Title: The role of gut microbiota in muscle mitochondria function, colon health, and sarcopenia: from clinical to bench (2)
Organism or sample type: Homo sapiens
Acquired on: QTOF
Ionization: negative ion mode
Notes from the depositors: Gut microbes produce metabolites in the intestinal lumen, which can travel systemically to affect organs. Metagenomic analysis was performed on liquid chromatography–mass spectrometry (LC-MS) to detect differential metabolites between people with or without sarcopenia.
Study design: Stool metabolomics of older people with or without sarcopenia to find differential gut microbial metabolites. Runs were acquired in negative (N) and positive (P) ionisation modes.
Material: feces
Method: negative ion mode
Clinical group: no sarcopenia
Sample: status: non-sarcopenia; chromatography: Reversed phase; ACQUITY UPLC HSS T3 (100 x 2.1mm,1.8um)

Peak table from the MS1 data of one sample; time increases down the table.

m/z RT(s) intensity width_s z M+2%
879.524 414 4.8e2 4 - -
115.921 414 4.8e2 5 - -
552.125 414 4.3e2 3 - -
550.184 414 3.6e2 4 - -
951.478 414 3.2e2 2 - -
505.248 414 7.4e2 5 - -
916.506 414 6.9e2 4 1 -
427.261 415 5.8e2 5 - -
877.511 415 5.3e2 3 - -
451.305 415 4.7e2 5 - -
528.229 415 3.6e2 4 - -
634.887 415 2.8e2 9 - -
465.238 415 1.3e3 6 1 33
489.282 415 8.5e2 6 - -
503.265 415 6.0e2 5 - -
311.185 415 5.7e2 2 - -
335.186 415 3.8e2 2 - -
187.133 415 3.2e2 4 - -
1055.663 416 8.6e2 2 1 -
479.300 416 4.3e2 2 - -
710.373 417 7.8e2 2 - -
768.860 418 2.8e2 5 - -
779.455 419 7.9e2 4 1 -
858.446 419 4.8e2 2 - -
223.840 419 4.6e2 8 - -
194.956 419 3.2e2 6 - -
258.818 419 2.7e2 4 - -
259.816 419 1.0e3 8 - -
417.321 419 9.7e2 8 - -
192.958 419 8.4e2 8 - -
831.427 419 6.5e2 3 - -
855.471 419 5.9e2 3 - -
203.832 419 3.5e2 5 - -
143.108 420 7.6e2 5 - -
201.834 420 5.8e2 8 - -
199.902 420 3.5e2 5 - -
270.974 420 3.3e2 6 - -
173.013 421 3.8e2 5 - -
285.206 421 3.7e2 3 - -
194.928 421 8.6e2 6 - -
189.860 421 3.2e2 2 - -
410.231 421 3.1e2 4 - -
211.000 421 3.0e2 5 - -
405.263 422 4.3e2 2 - -
222.830 422 3.4e2 18 - -
239.164 422 4.3e2 3 - -
255.064 423 6.4e2 2 - -
493.224 423 3.7e2 6 - -
315.253 423 6.3e2 2 - -
473.287 424 1.0e3 5 - -
487.272 424 1.0e3 5 - -
549.274 424 4.4e2 4 - -
799.569 424 7.2e2 3 1 -
555.221 424 6.6e2 4 1 -
573.194 424 5.9e2 4 - -
607.455 424 5.1e2 4 - -
115.921 424 4.5e2 3 - -
491.209 424 4.4e2 2 - -
552.247 424 3.9e2 4 - -
805.557 425 1.2e3 3 1 -
556.120 425 8.6e2 4 - -
884.516 425 4.5e2 3 - -
514.336 425 3.6e2 7 - -
511.234 425 8.5e2 4 - -
955.487 425 6.1e2 3 1 -
135.895 425 5.8e2 4 - -
487.317 425 5.0e2 7 - -
539.244 426 4.6e2 4 - -
488.274 426 3.7e2 4 - -
327.217 427 4.2e2 3 - -
155.144 428 8.8e2 19 - -
511.363 428 5.2e2 4 - -
193.815 428 3.4e2 9 - -
270.974 428 3.4e2 24 - -
119.947 428 3.3e2 3 - -
408.283 428 2.8e2 3 - -
138.019 428 2.5e2 8 - -
634.888 429 3.4e2 4 - -
689.283 430 4.5e2 3 - -
236.104 430 4.2e2 2 - -
653.289 430 3.8e2 4 - -
692.255 430 3.7e2 2 - -
189.861 430 3.4e2 9 - -
220.845 430 2.5e2 5 - -
153.868 430 9.9e2 7 - -
613.298 430 9.8e2 3 - -
652.297 430 8.9e2 4 - -
356.170 430 6.3e2 2 - -
693.419 430 3.6e2 3 - -
221.155 430 3.1e2 3 - -
671.290 430 3.0e2 3 - -
696.394 431 4.2e2 4 - -
335.223 431 2.6e2 2 - -
155.865 431 7.4e2 7 - -
556.330 432 5.8e2 4 - -
197.765 432 3.8e2 5 - -
364.938 433 3.4e2 15 - -
493.293 434 3.9e2 34 - -
193.816 434 3.4e2 10 - -
182.930 434 3.8e2 10 - -
143.991 434 2.8e2 3 - -
425.245 435 8.8e2 3 - -
550.109 435 6.4e2 3 - -
552.107 435 4.7e2 3 - -
119.947 435 4.3e2 28 - -
474.245 435 4.2e2 2 - -
211.000 435 3.0e2 10 - -
198.907 435 7.0e2 23 - -
197.962 435 2.4e2 5 - -
427.215 436 7.8e2 6 - -
529.867 437 3.3e2 6 - -
633.399 437 6.6e2 4 - -
316.158 437 4.4e2 4 - -
191.857 437 2.9e2 4 - -
443.255 437 2.8e2 5 - -
171.102 437 2.4e2 4 - -
173.013 438 3.5e2 20 - -
297.167 438 3.1e2 10 - -
247.893 438 2.9e2 5 - -
359.188 438 5.2e2 7 - -
311.222 438 5.1e2 3 - -
556.330 439 5.7e2 4 - -
469.224 439 4.0e2 6 - -
194.955 439 3.5e2 10 - -
523.317 440 7.2e2 3 - -
223.840 440 4.7e2 21 - -
347.167 440 3.8e2 2 - -
214.152 440 3.5e2 4 - -
554.346 441 7.6e2 2 1 -
101.002 441 3.3e2 12 - -
313.238 442 1.1e3 3 - -
513.218 442 5.7e2 2 - -
279.767 442 2.2e2 5 - -
337.238 442 8.1e2 3 - -
224.826 443 2.8e2 7 - -
449.289 443 6.3e2 3 - -
550.108 443 4.0e2 2 - -
474.246 443 3.5e2 2 - -
197.930 443 3.0e2 6 - -
465.319 444 4.2e2 4 - -
171.103 445 3.3e2 5 - -
195.933 445 8.2e2 59 - -
303.196 445 6.1e2 3 - -
143.991 445 3.8e2 7 - -
393.276 445 3.4e2 4 - -
499.916 445 3.3e2 18 - -
247.893 445 3.0e2 3 - -
199.902 446 5.3e2 20 - -
194.955 446 3.8e2 5 - -
634.888 446 3.4e2 13 - -
189.861 447 2.8e2 12 - -
192.958 447 9.2e2 60 - -
101.002 447 3.1e2 4 - -
203.832 447 2.9e2 5 - -
240.925 447 2.4e2 2 - -
134.868 448 3.6e2 3 - -
768.861 448 3.3e2 15 - -
197.962 448 3.6e2 7 - -
554.119 449 4.5e2 2 - -
473.285 449 4.2e2 3 - -
429.258 449 7.3e2 4 - -
476.262 449 3.9e2 2 - -
529.199 450 4.1e2 6 - -
485.256 450 4.9e2 3 - -
210.999 450 3.5e2 25 - -
529.866 450 3.4e2 29 - -
447.226 451 7.6e2 3 - -
571.175 451 6.7e2 3 - -
550.109 451 5.7e2 4 - -
537.229 451 3.7e2 2 - -
556.217 451 7.7e2 7 - -
572.183 452 4.5e2 5 - -
191.858 453 3.2e2 14 - -
211.133 454 3.3e2 3 - -
488.236 455 8.9e2 4 - -
499.330 455 4.0e2 2 - -
195.139 456 6.0e2 2 - -
633.396 456 3.7e2 2 - -
260.946 456 2.5e2 5 - -
520.217 457 8.0e2 3 - -
731.364 457 4.0e2 3 - -
471.346 457 4.0e2 2 - -
751.334 457 9.2e2 4 1 -
117.020 458 4.1e2 60 - -
145.865 459 5.1e2 71 - -
509.222 459 4.9e2 3 - -
227.201 459 4.5e2 3 - -
216.880 459 1.3e3 61 - -
218.876 460 9.9e2 68 - -
474.243 460 3.5e2 3 - -
172.143 460 3.0e2 5 - -
572.183 461 3.1e2 3 - -
499.915 461 2.8e2 5 - -
556.217 461 4.0e2 4 - -
279.767 461 3.2e2 3 - -
494.225 461 2.8e2 2 - -
193.816 462 3.2e2 7 - -
284.931 462 2.8e2 5 - -
169.160 462 6.6e2 47 - -
240.924 462 4.1e2 3 - -
191.858 462 3.9e2 9 - -
500.913 462 3.4e2 6 - -
768.861 462 3.2e2 11 - -
59.015 464 1.2e3 7 - -
143.991 464 3.5e2 16 - -
499.329 465 6.7e2 4 1 -
220.872 465 3.1e2 8 - -
201.025 465 7.1e2 51 - -
436.246 465 4.7e2 2 - -
472.312 465 4.1e2 3 - -
172.142 466 2.9e2 3 - -
230.184 466 6.4e2 34 - -
172.884 467 6.8e2 54 - -
493.356 467 9.8e2 4 - -
494.361 467 6.6e2 3 - -
169.123 468 3.5e2 3 - -
173.013 468 3.4e2 12 - -
438.261 468 8.5e2 3 - -
650.866 468 3.5e2 3 - -
182.930 468 3.2e2 19 - -
447.310 468 3.0e2 2 - -
170.887 469 8.9e2 72 - -
189.861 469 4.2e2 21 - -
277.769 469 2.9e2 6 - -
696.393 469 4.9e2 2 - -
669.374 469 4.3e2 2 - -
693.419 469 3.4e2 2 - -
171.105 469 2.9e2 5 - -
191.857 470 4.0e2 3 - -
313.238 471 9.7e2 3 - -
493.293 471 3.6e2 22 - -
60.988 471 3.1e2 6 - -
218.005 471 2.9e2 9 - -
119.947 471 5.0e2 24 - -
201.834 472 3.5e2 23 - -
389.268 472 6.6e2 4 - -
453.230 472 3.1e2 7 - -
199.902 474 8.0e2 19 - -
260.946 474 3.2e2 16 - -
500.912 474 2.5e2 3 - -
611.370 474 1.0e3 3 1 47
178.834 474 4.3e2 26 - -
635.414 475 1.2e3 3 1 -
210.949 475 1.3e3 32 - -
193.815 475 2.7e2 12 - -
247.892 476 4.6e2 26 - -
201.904 476 4.1e2 14 - -
101.002 476 4.1e2 27 - -
650.865 476 3.0e2 5 - -
311.183 476 2.6e2 6 - -
473.216 477 5.2e2 2 - -
515.303 478 5.4e2 6 - -
132.900 479 3.2e2 5 - -
538.186 479 1.1e3 4 1 -
523.238 479 1.1e3 4 - -
241.217 479 8.4e2 4 - -
496.220 479 6.5e2 3 - -
877.528 480 6.4e2 2 - -
240.924 480 4.2e2 10 - -
520.264 480 3.5e2 3 - -
211.000 480 3.1e2 3 - -
277.770 480 3.0e2 8 - -
160.935 480 3.6e2 7 - -
204.971 480 2.8e2 4 - -
450.261 481 1.1e3 4 - -
173.013 482 4.0e2 5 - -
189.861 483 2.7e2 3 - -
183.175 484 4.6e2 41 - -
117.020 484 5.1e2 24 - -
493.292 484 3.5e2 27 - -
244.200 485 3.5e2 8 - -
199.171 486 2.3e2 3 - -
487.271 486 9.8e2 4 - -
407.327 486 3.9e2 2 - -
159.939 486 3.4e2 4 - -
495.368 486 3.0e2 3 - -
552.125 487 1.1e3 4 - -
449.243 487 1.0e3 4 - -
471.323 487 5.7e2 3 - -
694.378 487 4.7e2 2 - -
511.233 487 4.1e2 2 - -
555.222 487 4.0e2 3 - -
531.201 487 3.3e2 2 - -
554.122 487 1.0e3 4 1 35
454.279 487 9.7e2 3 - -
473.287 487 9.5e2 5 - -
491.208 487 7.7e2 2 - -
575.189 487 3.5e2 3 - -
573.195 488 7.7e2 5 - -
137.892 488 5.0e2 6 - -
770.861 488 3.1e2 13 - -
553.129 488 3.6e2 3 - -
499.308 488 3.3e2 8 - -
60.988 488 3.1e2 10 - -
453.311 489 6.7e2 4 - -
197.962 489 4.2e2 51 - -
189.861 489 2.7e2 9 - -
877.529 489 1.1e3 3 1 -
537.322 489 4.2e2 10 - -
536.229 489 3.8e2 2 - -
241.216 490 1.2e3 3 - -
102.924 490 3.3e2 7 - -
270.974 490 3.1e2 8 - -
241.793 491 8.1e2 60 - -
255.196 491 2.9e2 8 - -
160.935 492 3.9e2 3 - -
277.769 492 3.4e2 6 - -
279.767 493 3.1e2 4 - -
119.947 493 4.2e2 9 - -
141.017 494 9.9e2 11 - -
211.000 494 2.8e2 6 - -
195.933 494 6.5e2 11 - -
186.158 494 3.3e2 4 - -
194.927 494 3.2e2 7 - -
260.946 494 2.9e2 5 - -
199.902 496 7.2e2 8 - -
201.905 496 3.7e2 9 - -
456.249 496 2.7e2 5 - -
98.957 496 2.5e2 4 - -
257.211 496 3.9e2 10 - -
783.575 498 8.5e2 2 1 -
473.287 498 5.5e2 2 - -
449.244 498 5.2e2 3 - -
770.861 498 2.9e2 18 - -
454.279 498 9.6e2 3 - -
476.264 498 7.0e2 3 - -
434.267 499 7.5e2 4 - -
425.245 499 1.0e3 3 1 -
452.264 500 1.2e3 3 - -
495.299 500 4.4e2 5 - -
313.077 500 4.1e2 3 - -
600.273 500 3.5e2 4 - -
597.176 501 5.6e2 4 - -
599.174 501 5.3e2 3 - -
515.303 501 4.3e2 11 - -
500.913 501 2.9e2 2 - -
435.329 501 1.2e3 4 - -
895.659 501 1.1e3 3 - -
896.664 501 1.0e3 3 1 -
518.339 501 8.7e2 5 - -
534.267 501 7.3e2 3 1 -
519.342 501 4.9e2 4 - -
315.252 501 2.8e2 2 - -
534.303 502 9.3e2 4 1 -
498.324 502 6.4e2 3 - -
576.253 502 5.2e2 5 1 -
494.294 502 8.5e2 5 - -
556.283 502 3.5e2 3 - -
102.923 503 2.6e2 3 - -
159.939 503 2.4e2 5 - -
471.323 504 2.7e2 3 - -
495.367 504 4.5e2 3 - -
172.884 505 5.1e2 35 - -
114.949 505 2.8e2 8 - -
219.845 505 8.3e2 17 - -
221.842 506 5.3e2 14 - -
143.991 506 3.1e2 15 - -
189.860 506 2.6e2 3 - -
211.946 506 1.1e3 14 - -
198.907 506 4.4e2 15 - -
143.868 506 3.5e2 10 - -
160.935 506 3.2e2 7 - -
279.766 507 2.9e2 4 - -
240.924 507 2.3e2 2 - -
383.327 507 3.7e2 3 - -
277.770 507 3.2e2 4 - -
257.819 508 9.2e2 16 - -
244.199 508 4.9e2 32 - -
186.158 509 3.7e2 5 - -
259.816 509 2.8e2 6 - -
255.821 509 7.6e2 16 - -
243.843 509 3.5e2 4 - -
449.326 510 6.9e2 3 - -
201.905 510 5.1e2 15 - -
553.315 510 3.2e2 2 - -
241.181 510 1.0e3 14 - -
138.019 510 2.8e2 5 - -
241.793 511 7.1e2 23 - -
216.880 511 9.3e2 38 - -
199.902 511 7.4e2 31 - -
195.933 511 5.4e2 19 - -
176.837 512 3.2e2 12 - -
210.949 512 9.7e2 14 - -
456.248 512 3.3e2 2 - -
192.958 513 5.8e2 19 - -
160.936 514 2.9e2 2 - -
243.790 514 4.5e2 17 - -
145.865 514 3.4e2 12 - -
170.887 515 5.7e2 39 - -
955.968 515 4.6e2 404 - -
191.857 515 2.8e2 4 - -
218.876 516 7.0e2 30 - -
82.954 516 3.7e2 6 - -
225.926 517 1.3e3 17 - -
143.868 517 3.1e2 4 - -
415.279 517 1.3e3 4 - -
119.947 517 4.3e2 21 - -
277.769 517 2.7e2 5 - -
479.246 518 3.8e2 4 - -
270.974 518 2.8e2 4 - -
